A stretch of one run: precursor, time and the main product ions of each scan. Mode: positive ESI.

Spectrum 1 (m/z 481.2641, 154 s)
strong (>30%): 481.2639
medium (5-30%): 410.0739 379.9066 343.0125 300.0055 294.8124 275.0014 255.9382 208.9744 149.0427

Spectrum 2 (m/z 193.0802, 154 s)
strong (>30%): 135.0440 107.0472
medium (5-30%): 170.9123 142.9663 136.0093 124.1063 116.9670 114.9545 109.9265 80.0559

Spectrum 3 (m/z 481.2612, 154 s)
strong (>30%): 481.2587
medium (5-30%): 429.8074 402.0930 283.0657 234.0474 199.0691 190.9824 187.9831 186.9075 102.0572

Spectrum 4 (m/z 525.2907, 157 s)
strong (>30%): 509.2540 458.9172 433.8572 421.1584 398.0495 351.0248 256.9354 230.8468 216.9581 107.0816

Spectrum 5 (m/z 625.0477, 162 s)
strong (>30%): 622.0287
medium (5-30%): 623.0328 558.0198 540.0072 477.9874
weak (<5%): 475.9922 455.9893

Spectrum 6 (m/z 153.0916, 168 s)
strong (>30%): 127.0471 118.9226 111.0973 95.0590 90.9026 85.0381
medium (5-30%): 115.9416

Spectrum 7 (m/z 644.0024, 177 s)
strong (>30%): 644.0106 602.0184
medium (5-30%): 642.3295 641.3407 622.0400 603.0153 538.7043 479.9669 270.8649 148.0036

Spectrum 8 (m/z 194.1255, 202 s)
strong (>30%): 135.0448
medium (5-30%): 194.1219 118.9244 108.0508 107.0479 105.0690 96.9584 96.9367 84.0102 83.9325

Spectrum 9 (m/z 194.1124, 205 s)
strong (>30%): 136.0465 135.0442 107.0487
medium (5-30%): 188.9313 143.9469 140.9807 130.8868 105.0384 93.9842 79.0527

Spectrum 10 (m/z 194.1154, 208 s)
strong (>30%): 135.0448 107.0472
medium (5-30%): 179.1041 151.9539 135.0949 124.9532 106.0762 96.9409 86.0782 77.0375

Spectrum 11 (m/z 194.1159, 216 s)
strong (>30%): 135.0435 107.0482
medium (5-30%): 171.0446 141.0060 136.9296 136.0466 132.0613 131.0040 95.0436 84.9393

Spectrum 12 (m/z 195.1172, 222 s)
strong (>30%): 135.0437 107.0475
medium (5-30%): 172.9415 163.9977 150.0642 136.9213 128.0222 98.9870 98.0593 84.9602

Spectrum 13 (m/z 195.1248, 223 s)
strong (>30%): 135.0431
medium (5-30%): 193.1355 169.0763 166.0406 147.0329 141.0486 139.0618 107.0478 86.9895 79.0525

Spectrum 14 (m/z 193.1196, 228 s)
strong (>30%): 135.0445 107.0494
medium (5-30%): 174.8789 170.9632 141.9738 136.0484 133.0643 125.0041 91.0512 80.0574

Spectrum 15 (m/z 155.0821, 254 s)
strong (>30%): 153.1401
medium (5-30%): 138.9520 125.1114 125.0218 113.9621 108.0442 98.9710 94.0725 84.9600 82.0684

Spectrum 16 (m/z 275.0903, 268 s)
strong (>30%): 273.1192 257.2650 256.2693 228.9603 213.9238 204.1494 117.9964 106.0873 102.0889 99.9872

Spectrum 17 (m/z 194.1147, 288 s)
strong (>30%): 135.0437 107.0485
medium (5-30%): 136.9329 133.9322 108.0524 107.9301 105.0687 93.0683 88.9508 80.9453

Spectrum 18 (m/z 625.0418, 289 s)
strong (>30%): 622.0284
medium (5-30%): 623.0320 540.0070 477.9874
weak (<5%): 558.0187 475.9923 455.9904

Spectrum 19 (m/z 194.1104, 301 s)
strong (>30%): 135.0441 107.0498
medium (5-30%): 163.0627 150.9145 139.0679 136.0490 118.9416 108.9196 99.9766 82.9314

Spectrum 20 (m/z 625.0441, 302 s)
strong (>30%): 622.0291
medium (5-30%): 623.0325 558.0189 540.0064
weak (<5%): 477.9900 393.9734

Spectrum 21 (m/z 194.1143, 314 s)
strong (>30%): 135.0439 107.0485
medium (5-30%): 176.0428 151.0641 149.9328 147.0363 109.9318 102.9696 82.9330 76.9225

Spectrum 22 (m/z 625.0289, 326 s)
strong (>30%): 622.0288
medium (5-30%): 623.0334 540.0067
weak (<5%): 558.0173 477.9917

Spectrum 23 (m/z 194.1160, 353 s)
strong (>30%): 135.0444 107.0475
medium (5-30%): 194.1145 185.9281 176.0577 168.9326 143.9753 136.0485 133.0032 108.0510

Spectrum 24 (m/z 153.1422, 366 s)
strong (>30%): 153.1382
medium (5-30%): 138.9526 138.0186 133.9542 115.9611 111.0917 105.0331 96.0800
weak (<5%): 131.9514 127.9358

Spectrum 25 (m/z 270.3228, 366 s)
strong (>30%): 186.2226 102.1273
medium (5-30%): 253.9893 217.0185 206.8974 206.0218 191.0204 170.9820 142.0370 130.0922

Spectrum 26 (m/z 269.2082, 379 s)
strong (>30%): 186.2215
medium (5-30%): 257.1067 229.0710 228.2390 226.8267 177.9180 142.9825 135.1207 115.9988 102.1221

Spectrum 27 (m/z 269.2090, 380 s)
strong (>30%): 223.1465 217.0594 206.8311 186.9324 186.2254 180.1428 153.0191 124.0139 98.9825 95.8540

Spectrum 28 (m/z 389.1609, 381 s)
strong (>30%): 323.0777 305.0661 287.0585 247.0484 211.0250 91.0540
medium (5-30%): 324.0761 288.0565 269.0437 229.0365

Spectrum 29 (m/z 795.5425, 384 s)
strong (>30%): 795.5452
medium (5-30%): 708.9861 533.0817 406.8841 346.9341 320.0204 278.0483 253.1257 173.0412 161.0203

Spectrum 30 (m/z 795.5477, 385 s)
strong (>30%): 795.5442
medium (5-30%): 753.9964 654.1259 423.2026 398.2838 389.9643 374.9796 356.0197 326.3106 90.9745

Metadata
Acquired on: maXis
Sample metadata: method: polar C18 reverse phase, positive ESI, maXis Q-ToF; run type: blank
Title: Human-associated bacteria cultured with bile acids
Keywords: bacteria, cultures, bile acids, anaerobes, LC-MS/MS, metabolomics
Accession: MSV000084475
